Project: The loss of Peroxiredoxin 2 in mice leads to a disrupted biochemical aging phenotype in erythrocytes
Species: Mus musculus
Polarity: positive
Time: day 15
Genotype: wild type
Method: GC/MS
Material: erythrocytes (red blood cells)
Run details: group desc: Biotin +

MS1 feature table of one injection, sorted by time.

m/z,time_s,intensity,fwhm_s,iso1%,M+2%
149.3,914,8.9e4,2,-,-
55.1,914,8.2e4,1,-,-
133.1,915,2.5e5,18,-,-
145.9,915,8.8e4,1,-,-
354.7,915,7.3e4,1,-,-
399.1,915,6.4e4,2,40,-
134.1,915,9.8e4,1,-,-
149.0,915,9.4e4,3,-,-
223.1,915,7.5e4,2,-,-
118.6,915,1.1e5,1,-,-
204.6,915,9.1e4,9,-,-
279.4,915,8.4e4,1,-,-
97.2,915,8.3e4,3,-,-
415.0,915,1.2e5,2,-,-
326.3,915,6.4e4,2,-,-
135.1,916,1.1e5,6,-,-
268.1,916,9.5e4,2,-,-
299.1,916,7.1e4,2,-,-
416.4,916,6.8e4,2,-,-
280.2,916,1.1e5,3,-,-
71.8,916,9.0e4,5,-,-
197.2,916,8.8e4,3,-,-
131.1,916,8.4e4,3,-,-
178.2,916,7.3e4,1,-,-
415.8,916,7.1e4,2,-,-
401.2,916,6.6e4,3,-,-
340.2,917,1.1e5,2,-,-
278.2,917,7.0e4,4,-,-
179.0,917,8.5e4,2,-,-
401.0,917,8.4e4,4,-,-
415.3,917,9.2e4,2,-,-
67.0,917,7.5e4,1,-,-
222.1,917,6.8e4,2,-,-
429.9,918,8.0e4,1,-,-
59.1,918,6.7e4,1,-,-
354.5,918,6.4e4,1,-,-
327.1,918,2.0e5,7,-,-
357.2,918,8.1e4,2,-,-
430.2,918,8.0e4,1,-,-
211.1,918,6.6e4,1,-,-
